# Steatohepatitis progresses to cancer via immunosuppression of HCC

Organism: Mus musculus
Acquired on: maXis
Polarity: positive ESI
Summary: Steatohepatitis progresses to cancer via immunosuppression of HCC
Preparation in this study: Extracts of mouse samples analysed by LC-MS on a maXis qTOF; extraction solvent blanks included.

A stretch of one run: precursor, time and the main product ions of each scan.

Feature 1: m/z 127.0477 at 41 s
+++ [above 30% of base peak]	127.0479
++ [10-30%]	84.9583,110.0232
+ [below 10%]	110.0483,116.9702

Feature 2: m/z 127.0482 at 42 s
+++ [above 30% of base peak]	127.0473
++ [10-30%]	84.9597
+ [below 10%]	109.0274,110.0218,116.9657

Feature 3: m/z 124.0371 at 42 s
+++ [above 30% of base peak]	124.0367
+ [below 10%]	78.0334,104.0094

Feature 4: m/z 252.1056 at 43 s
+++ [above 30% of base peak]	136.0605
++ [10-30%]	115.0780,119.0806,139.0352,179.0785,187.0838,191.0189,208.1507,212.9772,230.9348,233.1274,247.0167,252.1080
+ [below 10%]	125.0326,143.0492,173.0842,177.0017,187.0092

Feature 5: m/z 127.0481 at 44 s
+++ [above 30% of base peak]	84.9597,127.0476
+ [below 10%]	80.9483,102.9683,109.0366,111.0303

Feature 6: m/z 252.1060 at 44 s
+++ [above 30% of base peak]	136.0599
++ [10-30%]	121.0317,128.0682,131.0035,133.0621,138.0495,150.0581,156.0066,160.0591,191.0212,205.0907,229.0091,245.9561,252.1045
+ [below 10%]	136.0038,146.0615,187.0871,205.0136

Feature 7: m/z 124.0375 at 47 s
+++ [above 30% of base peak]	123.0534,124.0373
++ [10-30%]	123.0006,124.0844
+ [below 10%]	123.0913,123.9518

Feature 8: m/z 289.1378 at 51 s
+++ [above 30% of base peak]	116.0654,131.0822,145.0428,145.9899,147.0710,163.0400,173.9795,175.0816,175.1232,178.1032,185.1237,210.1071,216.1134,246.9775,256.1341,271.1251,272.1259,279.1383

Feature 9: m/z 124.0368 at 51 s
+++ [above 30% of base peak]	124.0368
++ [10-30%]	84.9593
+ [below 10%]	83.0581,96.0431,107.0719

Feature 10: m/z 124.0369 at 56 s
+++ [above 30% of base peak]	124.0381
++ [10-30%]	84.9614
+ [below 10%]	101.0038

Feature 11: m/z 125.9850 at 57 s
+++ [above 30% of base peak]	84.9601
+ [below 10%]	102.9745

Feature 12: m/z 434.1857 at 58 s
+++ [above 30% of base peak]	434.1837
+ [below 10%]	153.0146,159.0565,169.0966,201.0712,215.1866,239.1814,245.0289,258.1893,271.1581,286.0030,306.1233,309.0400,323.1588,378.9202,392.1837,417.1751,432.2451

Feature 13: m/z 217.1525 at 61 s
+++ [above 30% of base peak]	132.9547,150.9664,155.9713,173.9817,217.1503
++ [10-30%]	98.9730,111.9846,132.9733,142.9507,174.9788,189.0637,192.9812,195.0120,210.9887,211.1485
+ [below 10%]	128.0330,146.9962,211.0486

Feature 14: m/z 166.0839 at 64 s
+++ [above 30% of base peak]	120.0788,166.0848
++ [10-30%]	125.9858
+ [below 10%]	84.9583,102.9692,107.0516,121.0817,125.9578,128.0678,130.9976,131.0467,136.9904,143.9950,144.0310,148.9978,149.0436,150.0599,152.9577

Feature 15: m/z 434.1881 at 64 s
+++ [above 30% of base peak]	434.1865
++ [10-30%]	392.1880
+ [below 10%]	98.0767,137.0541,151.0827,164.9936,169.0942,188.1780,198.1519,201.0681,201.9683,279.1518,289.1772,323.1544,375.9458,385.1611,417.1828,432.2330

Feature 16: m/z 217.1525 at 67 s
+++ [above 30% of base peak]	173.9831,192.9752,217.1515
++ [10-30%]	125.9844,132.9548,142.9541,150.9673,155.9754,156.9773,174.9711,174.9904,175.0117,195.0157
+ [below 10%]	132.9729,133.9558,173.9518,189.0647,205.1446

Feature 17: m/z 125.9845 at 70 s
+++ [above 30% of base peak]	84.9588
++ [10-30%]	102.9688

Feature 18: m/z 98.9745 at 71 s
+++ [above 30% of base peak]	98.9748
+ [below 10%]	97.9676,98.9539

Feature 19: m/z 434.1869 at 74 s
+++ [above 30% of base peak]	434.1858
++ [10-30%]	169.0964
+ [below 10%]	116.1135,159.0586,200.0894,201.0690,237.0815,253.0681,272.1440,289.1520,299.1841,314.0269,316.2114,337.2024,353.1829,389.1617,392.1910,416.1829

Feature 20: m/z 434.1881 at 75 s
+++ [above 30% of base peak]	434.1857
+ [below 10%]	183.1360,187.0573,201.0639,204.0919,229.8861,240.1670,257.1935,262.1015,289.1622,321.0548,335.1657,354.9265,361.2080,374.1651,374.1891,392.1847,416.1852

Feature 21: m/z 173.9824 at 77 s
+++ [above 30% of base peak]	132.9538,155.9721,173.9825
++ [10-30%]	150.9666
+ [below 10%]	84.0420,84.9579,100.9401,126.0246,129.9453,131.9283,132.0007,138.9622,142.9269,142.9510,155.1071,156.9606,157.9711,168.9730

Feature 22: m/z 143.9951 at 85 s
+++ [above 30% of base peak]	98.9746
++ [10-30%]	84.9582,86.9536,116.9806,120.9767,125.9892,132.9555,132.9716,134.9597,134.9972,141.0334
+ [below 10%]	98.9504,99.0428,118.0646,125.0907,129.9902,143.9936

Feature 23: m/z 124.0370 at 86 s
+++ [above 30% of base peak]	124.0361
++ [10-30%]	82.0264,84.9579,106.0797,107.0704,121.0321

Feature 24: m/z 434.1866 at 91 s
+++ [above 30% of base peak]	434.1864
++ [10-30%]	169.0956
+ [below 10%]	126.0901,127.0892,159.0574,183.1078,201.0663,215.0832,240.1719,266.0946,272.1365,304.1171,323.1563,348.1556,363.1088,392.1770,416.1851,417.1645

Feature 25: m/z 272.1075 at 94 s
+++ [above 30% of base peak]	272.1060
++ [10-30%]	84.0882,102.0544,112.1104,114.0926,126.0282,158.0908,163.1322,170.0836,172.9863,226.1497,235.1651,243.1034
+ [below 10%]	82.0645,149.0614,194.1335,227.1362,244.1030

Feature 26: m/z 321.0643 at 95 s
+++ [above 30% of base peak]	161.0260,312.0622,321.0639
++ [10-30%]	136.0618,138.0545,149.0676,170.0346,227.0488,231.0629,244.1662,286.1095,319.1566,319.1906
+ [below 10%]	123.0477,158.1358,169.9911,173.1206,186.0519

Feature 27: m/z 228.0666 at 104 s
+++ [above 30% of base peak]	133.0301,228.0677
++ [10-30%]	98.9727,120.0789,136.0763,139.9976,144.9837,158.0119,171.0841,183.0758,184.0996,198.1093,210.1156,211.1733,212.0862,214.1103,215.0562,221.1036

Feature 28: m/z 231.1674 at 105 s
+++ [above 30% of base peak]	86.0958,231.1666
+ [below 10%]	118.0836,120.0806,129.0995,132.1019,147.1106,157.1084,157.1329,185.1279,186.1081,187.0901,187.1079,191.0229,198.0057,213.0777,213.1213,214.0827

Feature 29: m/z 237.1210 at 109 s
+++ [above 30% of base peak]	120.0793,166.0838,237.1195
++ [10-30%]	149.0600,166.0617,191.1174,193.1335,220.0239
+ [below 10%]	86.1005,114.8786,129.0992,137.0605,159.8824,186.9322,204.0737,218.0789,219.0612,220.0896

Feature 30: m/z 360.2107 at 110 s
+++ [above 30% of base peak]	185.1610,213.1573,261.1440
++ [10-30%]	84.0810,86.0945,129.1010,130.0471,148.0369,148.0571,185.0964,189.1217,216.1307,227.1737,247.1270,248.1329,250.1134,263.1467,358.7073

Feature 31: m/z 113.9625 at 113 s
+++ [above 30% of base peak]	90.9458,113.9617
++ [10-30%]	95.0500,100.9425,108.9556
+ [below 10%]	97.9662

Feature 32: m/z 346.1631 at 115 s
+++ [above 30% of base peak]	346.1620
++ [10-30%]	84.0796,86.0953,129.1016,132.0419,143.1159,163.0353,229.1210,239.1459,284.1264,285.1332,286.1403,344.1216,344.2028
+ [below 10%]	253.0572,327.1875,328.1259,330.1579

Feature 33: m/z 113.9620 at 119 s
+++ [above 30% of base peak]	90.9457,113.9606
++ [10-30%]	85.0321
+ [below 10%]	100.0098,100.9446

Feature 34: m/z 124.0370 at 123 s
+++ [above 30% of base peak]	124.0380
+ [below 10%]	99.9484,100.9471,106.0254,113.9578,114.9582,117.9576

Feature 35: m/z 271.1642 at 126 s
+++ [above 30% of base peak]	271.1614
++ [10-30%]	86.0956,162.0547,208.0603,225.1207
+ [below 10%]	82.0645,118.0831,134.0416,152.0821,170.0409,191.0554,198.0802,217.1375,224.0665,227.0261,252.1263,254.0881,263.0773

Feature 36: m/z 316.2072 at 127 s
+++ [above 30% of base peak]	277.1250,302.1214
++ [10-30%]	86.0958,116.0684,173.1286,180.0977,190.0432,190.0602,192.0298,199.1741,203.1399,216.1233,231.0707,264.0222,298.6761,307.6808,308.1750,314.1021

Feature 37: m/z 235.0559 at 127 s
+++ [above 30% of base peak]	162.0519,221.0172
++ [10-30%]	129.1023,144.0456,217.9850,220.0228,222.0374,226.0165,235.0554
+ [below 10%]	148.9896,172.0423,190.0439,197.1680,205.9916,208.0647,209.0095,212.0154,219.9639

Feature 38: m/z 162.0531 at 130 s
+++ [above 30% of base peak]	162.0524
+ [below 10%]	96.0199,107.0244,115.0796,121.0134,139.0322,139.0954,140.0708,143.0013,144.0470,152.0453

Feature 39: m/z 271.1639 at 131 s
+++ [above 30% of base peak]	271.1632
++ [10-30%]	183.1163
+ [below 10%]	84.0837,116.0691,146.9739,156.0954,177.0415,186.1687,187.1416,194.1158,222.0866,227.0679,229.0556,244.0669,247.0911,250.0598,253.1475,260.1375

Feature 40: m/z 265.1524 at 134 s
+++ [above 30% of base peak]	166.0850,265.1503
++ [10-30%]	120.0752
+ [below 10%]	86.0944,121.0800,135.0591,149.0582,150.0597,167.0872,175.0376,185.0392,207.1532,220.1427,228.0516,229.0354,247.0004,247.0993,248.1098

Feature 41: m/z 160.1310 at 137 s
+++ [above 30% of base peak]	86.0955,160.1306
+ [below 10%]	87.0535,98.9749,99.9835,112.0225,113.9646,114.1248,135.0004,135.9432,137.0546,139.0452,154.0378

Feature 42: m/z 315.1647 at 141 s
+++ [above 30% of base peak]	114.0649,315.1639
++ [10-30%]	313.1637
+ [below 10%]	115.0743,116.0698,120.0678,126.0542,166.0571,187.1066,188.0730,208.0937,210.1106,243.1273,253.1214,294.0766,297.1516,298.1989,313.1198

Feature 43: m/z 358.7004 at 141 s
+++ [above 30% of base peak]	116.0720,243.1253,355.1969,358.7014
++ [10-30%]	147.1098,148.0809,175.1131,185.0468,211.1423,217.1308,234.1422,244.1197,244.1715,297.0490,315.1429,328.7708,330.1831,357.1505

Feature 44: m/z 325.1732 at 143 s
+++ [above 30% of base peak]	325.1735
++ [10-30%]	83.0869,85.0628,102.0514,123.0480,151.1441,169.0739,176.1089,180.0700,207.1129,229.1493,232.1609,233.0577,257.2299,268.7924,291.1286,296.9659,319.8001

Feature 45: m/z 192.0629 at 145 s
+++ [above 30% of base peak]	146.0583,192.0626
+ [below 10%]	91.0528,110.0523,114.9632,118.0650,120.0804,128.0482,129.0420,142.9524,145.9927,147.0592,149.0630,151.0285,167.0212,168.9450,181.1030,187.0232

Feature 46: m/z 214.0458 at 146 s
+++ [above 30% of base peak]	173.9591,214.0446
++ [10-30%]	90.9490,125.0955,132.9471,149.9632,151.0733,153.9760,174.0749,177.9808,178.1102,179.0162,180.0709,185.7746,191.9633,197.1197,209.9872,210.9810

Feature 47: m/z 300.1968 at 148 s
+++ [above 30% of base peak]	143.0935,193.1355,216.1236,300.1968
++ [10-30%]	86.0954,115.0375,123.1130,159.0642,169.0950,202.1078,217.1235,245.1459,246.1556,250.1562,298.6837
+ [below 10%]	151.1125,162.0784,211.0644

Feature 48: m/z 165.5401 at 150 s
+++ [above 30% of base peak]	132.0425,153.0116,162.0183
++ [10-30%]	84.9582,113.9622,120.0786,125.9898,126.0493,132.0101,135.0037,135.9796,139.0269,147.0132,154.0307,163.0176
+ [below 10%]	114.9652,129.0501,155.0083

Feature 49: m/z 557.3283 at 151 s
+++ [above 30% of base peak]	230.1107,557.3272
++ [10-30%]	187.1422,231.1161
+ [below 10%]	96.0474,110.0683,129.0994,136.0724,143.1178,154.0650,188.1484,192.0655,201.1185,302.0934,343.2059,421.6677,554.7845,555.2507

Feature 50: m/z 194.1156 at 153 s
+++ [above 30% of base peak]	120.0814,194.1148
++ [10-30%]	121.0815,135.0403,192.1242
+ [below 10%]	103.0544,110.0963,122.0924,130.0719,130.0845,133.1032,156.0202,161.0560,167.0992,173.0362,183.1170,185.0558,191.0509

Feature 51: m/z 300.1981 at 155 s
+++ [above 30% of base peak]	300.1972
++ [10-30%]	86.0926,102.0898,136.0733,193.1342,216.1182
+ [below 10%]	122.0968,129.1004,142.1232,185.0605,192.0806,201.1239,202.1037,248.1730,257.2547,283.0217,289.1775,298.1644

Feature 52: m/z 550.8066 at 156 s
+++ [above 30% of base peak]	86.0965,116.0692,171.1147,194.0635,226.1193,244.0806,247.9229,271.1757,287.8632,383.3058,389.9524,422.1680,442.2247,465.7545,519.4956,547.7872,548.2485,548.7534

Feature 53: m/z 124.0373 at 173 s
+++ [above 30% of base peak]	124.0374
++ [10-30%]	113.9626
+ [below 10%]	88.9821,105.0315,115.0025

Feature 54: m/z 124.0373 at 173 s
+++ [above 30% of base peak]	124.0383
+ [below 10%]	80.0519,102.9462,113.9635,121.0108

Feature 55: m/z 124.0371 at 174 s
+++ [above 30% of base peak]	124.0367
++ [10-30%]	110.0209,116.9708
+ [below 10%]	84.9584

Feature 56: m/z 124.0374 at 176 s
+++ [above 30% of base peak]	124.0357
++ [10-30%]	99.9446,113.9615
+ [below 10%]	78.0256,79.0528,97.0283

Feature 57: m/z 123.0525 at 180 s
+++ [above 30% of base peak]	123.0528
++ [10-30%]	113.9598,115.9409
+ [below 10%]	79.0544,97.0275,104.0075,105.0686,117.9562,121.0352

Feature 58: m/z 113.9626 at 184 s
+++ [above 30% of base peak]	90.9466,113.9620
++ [10-30%]	99.0165,100.9161,100.9493
+ [below 10%]	95.0142

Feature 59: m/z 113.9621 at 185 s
+++ [above 30% of base peak]	100.9379,113.9620
++ [10-30%]	90.9457,108.9545
+ [below 10%]	99.9444,101.9445

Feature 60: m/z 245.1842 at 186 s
+++ [above 30% of base peak]	86.0942,245.1826
++ [10-30%]	132.0969,170.0584,178.9920,190.0359,224.0910
+ [below 10%]	87.0996,123.0805,147.0808,159.0392,170.0753,173.0996,180.1246,189.0590,199.1770,213.0828,234.8035

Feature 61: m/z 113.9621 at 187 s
+++ [above 30% of base peak]	113.9615
++ [10-30%]	90.9488,100.9387
+ [below 10%]	79.0238,103.9376,108.0094,108.9536

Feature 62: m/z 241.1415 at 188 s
+++ [above 30% of base peak]	241.1441
++ [10-30%]	84.0789,98.9737,107.0466,109.0665,111.0823,118.9724,153.0240,167.0484,179.0302,192.0644,195.0122,195.0596,195.1373,196.1365,213.0230,223.1409,236.1107

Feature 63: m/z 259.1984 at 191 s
+++ [above 30% of base peak]	160.1325,259.1991
++ [10-30%]	86.0955,150.9856,158.9373,163.0813,177.0044,184.9873,195.0139,207.1242,219.0951,223.0401,227.1604,237.0234,240.0652,241.0576,249.0922,255.0503

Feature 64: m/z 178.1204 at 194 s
+++ [above 30% of base peak]	178.1221
++ [10-30%]	119.0470
+ [below 10%]	95.0461,121.0110,130.9965,144.0644,145.0549,154.0392,154.0558,156.0154,156.9828,157.0715,162.0326,163.0748,167.0255,167.0656

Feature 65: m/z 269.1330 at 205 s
+++ [above 30% of base peak]	269.1317
++ [10-30%]	153.0927,180.0770,181.9858,187.1537,257.1248
+ [below 10%]	143.0792,145.0469,145.9761,181.1204,183.0244,189.1256,209.1072,212.1119,227.0736,241.1039,253.1320,267.0936

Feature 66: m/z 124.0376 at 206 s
+++ [above 30% of base peak]	124.0361
+ [below 10%]	80.0463,113.9609,122.0392

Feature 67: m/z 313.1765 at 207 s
+++ [above 30% of base peak]	249.1628,267.1004,295.0934,313.1747
++ [10-30%]	120.0806,219.1159,247.2404,267.1591,296.0979
+ [below 10%]	159.1109,171.0777,203.0859,206.1053,231.0794,241.0414,288.0175,295.1793,311.3026

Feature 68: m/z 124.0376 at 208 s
+++ [above 30% of base peak]	124.0380
+ [below 10%]	78.0331,80.0467,109.9417,113.9592,121.0287

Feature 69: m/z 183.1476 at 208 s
+++ [above 30% of base peak]	156.1370,183.1455
++ [10-30%]	97.9673,141.9557,159.9620
+ [below 10%]	113.9631,122.0333,125.9694,134.0638,134.9277,150.0256,158.0524,160.1002,163.0519,163.9860,172.8358,176.9763,178.9931

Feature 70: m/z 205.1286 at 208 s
+++ [above 30% of base peak]	205.1286
++ [10-30%]	178.1193,194.0343
+ [below 10%]	93.0432,113.9631,130.9957,143.9502,147.0780,158.1205,158.9724,172.0734,173.0316,182.0941,183.0233,185.0344,193.9951,196.1360,203.0673

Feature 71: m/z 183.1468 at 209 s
+++ [above 30% of base peak]	156.1349,183.1456
++ [10-30%]	141.9581,157.1376,159.9670
+ [below 10%]	85.0642,107.0448,109.1008,138.0634,145.0590,151.0388,155.9794,156.1019,158.0149,160.0442,169.0467,172.0522,177.9779

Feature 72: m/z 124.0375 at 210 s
+++ [above 30% of base peak]	124.0380
+ [below 10%]	80.0108,106.0298,107.0597,111.0071,113.9630,117.9546

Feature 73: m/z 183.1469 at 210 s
+++ [above 30% of base peak]	156.1368,183.1459
++ [10-30%]	141.9560,159.9696
+ [below 10%]	84.9599,113.9607,115.9849,133.0398,140.0220,151.0643,155.9014,157.1360,160.9236,162.0064,169.0550,172.0554,177.9749,181.0582

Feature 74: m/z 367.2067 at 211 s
+++ [above 30% of base peak]	367.2092
++ [10-30%]	86.0690,107.0889,143.1178,144.0990,169.1928,171.0772,173.0548,199.1795,247.7654,273.1354,303.1977,305.1245,305.1847,348.1936,349.1971,365.1361,365.2003
